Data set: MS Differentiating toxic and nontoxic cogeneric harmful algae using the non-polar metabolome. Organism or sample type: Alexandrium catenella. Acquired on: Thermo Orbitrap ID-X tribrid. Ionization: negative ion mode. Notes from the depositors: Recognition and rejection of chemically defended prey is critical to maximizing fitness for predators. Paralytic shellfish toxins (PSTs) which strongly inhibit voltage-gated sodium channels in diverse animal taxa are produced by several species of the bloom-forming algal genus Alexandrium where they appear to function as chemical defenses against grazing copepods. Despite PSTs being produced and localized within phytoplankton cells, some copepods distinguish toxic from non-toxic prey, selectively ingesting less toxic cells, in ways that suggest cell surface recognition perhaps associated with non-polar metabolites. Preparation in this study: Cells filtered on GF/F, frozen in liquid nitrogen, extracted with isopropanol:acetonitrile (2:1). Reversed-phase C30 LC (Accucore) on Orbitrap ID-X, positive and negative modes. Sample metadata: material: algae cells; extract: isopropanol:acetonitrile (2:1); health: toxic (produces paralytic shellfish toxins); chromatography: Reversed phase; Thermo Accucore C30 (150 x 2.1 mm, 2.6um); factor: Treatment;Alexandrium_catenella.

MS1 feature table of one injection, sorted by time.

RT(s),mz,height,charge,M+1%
522,405.017,1.7e5,-,-
522,497.025,9.0e4,-,-
525,415.021,8.6e4,-,-
526,595.038,8.0e4,-,-
527,588.897,1.2e5,-,-
527,529.031,8.3e4,-,-
528,452.923,4.0e5,-,-
528,384.935,3.8e5,-,-
528,520.911,2.0e5,-,-
528,158.975,1.3e5,-,-
528,306.919,1.1e5,-,-
528,374.906,9.9e4,-,-
528,442.894,9.0e4,-,-
528,254.987,8.0e4,-,-
528,527.016,7.6e4,-,-
529,218.989,1.0e5,-,-
529,356.998,7.3e4,-,-
529,298.996,7.2e4,-,-
529,326.988,8.9e4,-,-
530,399.026,7.3e4,-,-
530,336.993,7.2e4,-,-
530,397.889,1.0e5,-,-
531,257.052,3.2e5,-,-
531,303.057,9.1e4,-,-
532,903.766,1.9e5,1,63
532,300.098,9.6e4,-,-
534,877.751,7.9e4,1,67
535,345.104,4.3e5,1,13
535,405.071,1.4e5,-,-
536,351.008,8.9e4,-,-
536,180.973,4.2e5,-,-
536,423.007,1.7e5,-,-
536,236.996,7.6e4,-,-
537,368.999,1.1e5,-,-
537,383.014,8.1e4,-,-
537,583.002,7.4e4,-,-
537,413.005,7.0e4,-,-
537,469.030,1.4e5,-,-
537,501.036,1.1e5,-,-
537,587.013,1.0e5,-,-
538,451.039,1.2e5,-,-
539,341.004,1.8e5,-,-
539,403.001,8.5e4,-,-
539,316.948,4.3e5,-,-
539,276.992,1.2e5,-,-
541,844.595,3.0e5,-,-
541,975.533,1.0e5,-,-
541,579.027,9.4e4,-,-
541,351.008,8.3e4,-,-
541,262.995,7.7e4,-,-
542,578.868,1.3e5,-,-
542,238.995,8.5e4,-,-
542,646.856,8.1e4,-,-
542,714.844,7.4e4,-,-
543,569.022,1.1e5,-,-
544,656.885,1.4e5,-,-
544,344.979,7.4e4,-,-
544,339.008,8.3e4,-,-
545,356.998,7.9e4,-,-
546,351.008,9.0e4,-,-
547,490.995,7.3e4,-,-
549,547.022,1.1e5,-,-
549,637.010,8.0e4,-,-
551,520.911,3.8e5,-,-
551,374.906,1.4e5,-,-
551,588.897,2.8e5,-,-
551,510.882,1.8e5,-,-
551,656.885,1.7e5,-,-
551,523.002,9.0e4,-,-
551,318.982,7.5e4,-,-
552,250.995,1.1e5,-,-
552,646.856,8.8e4,-,-
552,356.998,7.1e4,-,-
552,332.998,1.1e5,-,-
552,724.872,9.3e4,-,-
552,351.008,8.5e4,-,-
552,319.000,7.1e4,-,-
552,567.007,7.0e4,-,-
553,158.975,2.0e5,-,-
553,578.868,1.4e5,-,-
553,417.017,1.0e5,-,-
553,238.932,9.3e4,-,-
554,442.894,2.0e5,-,-
554,505.011,1.3e5,-,-
554,627.045,7.7e4,-,-
554,306.919,1.3e5,-,-
555,593.042,8.0e4,-,-
555,192.989,1.4e5,-,-
555,351.008,9.0e4,-,-
556,481.030,7.9e4,-,-
556,533.043,9.7e4,-,-
557,345.104,3.1e5,1,12
557,363.024,8.9e4,-,-
557,303.057,8.7e4,-,-
557,437.043,8.0e4,-,-
558,257.052,1.9e5,-,-
558,451.002,9.7e4,-,-
558,209.004,8.1e4,-,-
558,244.986,7.9e4,-,-
558,336.993,7.8e4,-,-
558,300.098,7.4e4,-,-
558,473.005,1.3e5,-,-
558,501.000,9.4e4,-,-
558,483.045,7.3e4,-,-
558,262.995,7.3e4,-,-
559,479.091,1.2e5,-,-
559,565.011,1.0e5,-,-
559,613.029,7.9e4,-,-
560,467.014,9.6e4,-,-
560,565.047,9.2e4,-,-
560,665.042,8.6e4,-,-
560,351.008,1.0e5,-,-
560,701.023,7.6e4,-,-
561,697.048,8.7e4,-,-
561,247.000,7.8e4,-,-
561,383.014,7.6e4,-,-
562,158.975,1.2e5,-,-
562,401.005,9.2e4,-,-
563,597.054,8.3e4,-,-
563,663.026,7.5e4,-,-
563,520.911,7.3e4,-,-
563,442.894,7.1e4,-,-
563,844.595,1.2e5,-,-
563,543.047,7.0e4,-,-
564,315.007,8.3e4,-,-
564,615.008,7.7e4,-,-
564,218.989,1.1e5,-,-
564,597.017,9.0e4,-,-
564,356.998,7.7e4,-,-
565,197.963,8.5e4,-,-
565,661.030,7.9e4,-,-
565,391.001,1.6e5,-,-
567,319.002,8.5e4,-,-
567,511.041,7.4e4,-,-
568,551.037,1.2e5,-,-
568,485.005,8.4e4,-,-
568,224.996,7.4e4,-,-
568,435.007,1.1e5,-,-
568,693.036,8.0e4,-,-
568,236.979,7.9e4,-,-
568,356.998,7.6e4,-,-
574,711.027,7.9e4,-,-
575,383.014,7.9e4,-,-
575,683.032,9.8e4,-,-
576,298.996,7.3e4,-,-
576,431.012,1.0e5,-,-
576,401.005,1.0e5,-,-
576,729.055,7.6e4,-,-
577,1765.952,1.4e5,-,-
578,339.007,7.1e4,-,-
579,679.057,7.5e4,-,-
579,295.001,7.0e4,-,-
579,356.997,7.0e4,-,-
580,551.037,1.6e5,-,-
580,483.009,1.1e5,-,-
580,194.989,7.5e4,-,-
581,437.023,1.5e5,-,-
581,549.018,9.3e4,-,-
581,581.022,9.3e4,-,-
582,593.082,1.8e5,1,21
582,619.020,1.0e5,-,-
582,242.987,9.0e4,-,-
582,533.006,7.9e4,-,-
582,783.027,7.2e4,-,-
582,280.986,7.0e4,-,-
583,351.008,9.7e4,-,-
583,473.020,7.6e4,-,-
583,1766.955,7.0e4,-,-
584,445.012,7.6e4,-,-
585,555.007,8.7e4,-,-
587,647.014,8.2e4,-,-
588,707.052,7.3e4,-,-
588,455.014,1.4e5,-,-
588,537.018,1.2e5,-,-
588,303.007,7.1e4,-,-
589,695.032,7.3e4,-,-
590,370.994,8.3e4,-,-
590,629.024,8.9e4,-,-
591,601.029,1.2e5,-,-
591,368.999,9.8e4,-,-
591,661.068,8.1e4,-,-
591,747.045,7.5e4,-,-
591,204.989,1.2e5,-,-
591,356.998,8.2e4,-,-
592,487.020,1.7e5,-,-
592,351.008,9.9e4,-,-
592,633.036,9.3e4,-,-
592,651.026,9.1e4,-,-
592,173.435,8.8e4,-,-
592,561.016,7.7e4,-,-
592,382.995,7.5e4,-,-
593,611.033,8.7e4,-,-
593,563.032,8.0e4,-,-
594,583.038,1.1e5,-,-
595,383.014,7.7e4,-,-
595,447.008,7.5e4,-,-
596,339.008,7.6e4,-,-
601,351.008,7.8e4,-,-
605,1666.961,9.8e4,-,-
608,397.010,8.6e4,-,-
613,221.118,7.1e4,-,-
615,464.998,7.2e4,-,-
622,715.039,8.1e4,-,-
622,609.557,7.7e4,-,-
623,1566.967,1.0e5,-,-
625,647.052,8.8e4,-,-
628,194.989,7.5e4,-,-
631,611.095,9.2e4,-,-
633,432.865,7.4e4,-,-
642,374.906,1.9e5,-,-
642,643.059,8.8e4,-,-
642,173.436,8.2e4,-,-
645,316.986,7.0e4,-,-
648,595.082,7.7e4,-,-
648,671.090,7.5e4,-,-
649,625.110,9.5e4,-,-
649,840.790,1.1e5,-,-
650,704.815,1.6e5,-,-
655,1265.983,1.4e5,-,-
659,173.435,8.4e4,-,-
662,444.891,1.1e5,-,-
663,623.113,9.9e4,-,-
664,218.989,9.4e4,-,-
665,173.436,9.2e4,-,-
665,597.079,8.1e4,-,-
665,306.919,1.8e5,-,-
665,615.044,7.4e4,-,-
667,784.828,1.2e5,-,-
668,331.002,7.5e4,-,-
669,638.824,1.1e5,-,-
670,714.844,3.8e5,-,-
670,772.802,1.3e5,-,-
670,609.098,8.9e4,-,-
670,629.043,8.1e4,-,-
670,581.526,8.3e4,-,-
671,578.868,3.9e5,-,-
673,1865.944,7.2e4,-,-
674,648.853,1.3e5,-,-
674,500.853,1.2e5,-,-
674,842.787,7.4e4,-,-
674,645.056,9.3e4,-,-
674,706.812,9.2e4,-,-
675,908.777,9.0e4,-,-
677,568.839,1.3e5,-,-
678,659.071,1.1e5,-,-
678,631.040,9.3e4,-,-
680,308.916,7.3e4,-,-
680,442.894,3.0e5,-,-
680,782.831,2.9e5,1,20
680,570.836,1.0e5,-,-
684,512.879,1.2e5,-,-
685,716.841,1.2e5,-,-
687,238.932,1.1e5,-,-
689,173.436,7.7e4,-,-
691,657.075,9.7e4,-,-
693,510.882,3.3e5,-,-
693,774.799,9.3e4,-,-
694,580.865,1.5e5,-,-
694,637.129,7.7e4,-,-
697,636.827,1.4e5,-,-
698,646.856,3.6e5,-,-
698,673.087,7.5e4,-,-
700,918.806,2.1e5,-,-
701,850.819,2.6e5,-,-
701,1054.781,9.3e4,-,-
702,719.858,8.2e4,-,-
702,1190.756,7.3e4,-,-
703,753.852,1.1e5,-,-
703,787.846,1.1e5,-,-
703,368.998,9.5e4,-,-
703,351.007,7.8e4,-,-
703,690.879,2.5e5,-,-
703,986.794,1.4e5,-,-
703,453.927,1.3e5,-,-
703,308.998,1.3e5,-,-
703,821.839,1.1e5,-,-
703,889.827,1.0e5,-,-
703,173.435,9.4e4,-,-
703,536.885,8.3e4,-,-
703,895.343,7.1e4,-,-
704,519.027,1.2e5,-,-
704,855.833,1.1e5,1,40
704,1025.802,1.1e5,-,-
704,923.821,9.1e4,-,-
704,451.039,9.0e4,-,-
704,233.005,8.5e4,-,-
704,408.991,8.3e4,-,-
704,415.021,7.8e4,-,-
704,284.997,7.1e4,-,-
704,758.866,2.6e5,1,18
704,826.854,2.2e5,1,19
704,355.019,1.5e5,-,-
704,291.008,1.4e5,-,-
704,1030.817,1.1e5,-,-
704,401.005,1.1e5,-,-
704,1234.779,9.9e4,-,-
704,387.026,9.8e4,-,-
704,273.017,9.3e4,-,-
704,351.008,9.2e4,-,-
704,194.989,9.2e4,-,-
704,622.891,9.1e4,-,-
704,672.859,8.6e4,-,-
704,337.029,8.5e4,-,-
704,305.023,8.3e4,-,-
704,1336.760,7.6e4,-,-
704,333.018,7.3e4,-,-
704,216.989,7.1e4,-,-
705,1132.798,2.5e5,1,30
705,1200.786,2.3e5,1,23
705,962.829,1.6e5,-,-
705,1268.773,1.6e5,-,-
705,1098.804,1.3e5,-,-
705,1166.791,1.1e5,-,-
705,685.864,1.0e5,-,-
705,759.368,9.1e4,2,51
705,929.337,8.9e4,2,151
705,991.808,8.8e4,-,-
705,808.834,8.2e4,-,-
705,1064.810,3.0e5,-,-
705,213.015,8.6e4,-,-
705,957.815,8.3e4,-,-
705,368.999,8.3e4,-,-
705,1302.766,8.2e4,-,-
705,1127.784,7.2e4,-,-
705,1404.748,7.1e4,-,-
706,180.973,3.0e5,-,-
706,1565.964,2.9e5,-,-
706,894.842,2.5e5,-,-
706,323.013,1.2e5,-,-
706,725.374,9.2e4,-,-
706,793.362,8.2e4,-,-
706,657.387,8.0e4,-,-
706,383.014,7.3e4,-,-
706,827.356,7.1e4,-,-
707,259.002,1.4e5,-,-
707,226.995,1.0e5,-,-
707,604.871,9.3e4,-,-
707,740.846,8.1e4,-,-
707,180.989,8.1e4,-,-
709,798.817,1.0e5,-,-
709,662.841,9.6e4,-,-
709,174.956,8.3e4,-,-
709,934.791,8.1e4,-,-
710,526.868,1.2e5,-,-
710,594.854,1.2e5,-,-
710,458.880,1.1e5,-,-
710,730.829,1.1e5,-,-
710,866.804,1.0e5,-,-
710,159.975,8.8e4,-,-
710,254.917,1.2e5,-,-
710,322.904,1.0e5,-,-
710,390.892,9.3e4,-,-
712,844.595,3.7e5,-,-
712,811.464,2.5e5,1,47
712,765.483,1.4e5,-,-
712,816.564,1.4e5,-,-
712,975.533,1.3e5,1,50
716,212.911,1.3e5,-,-
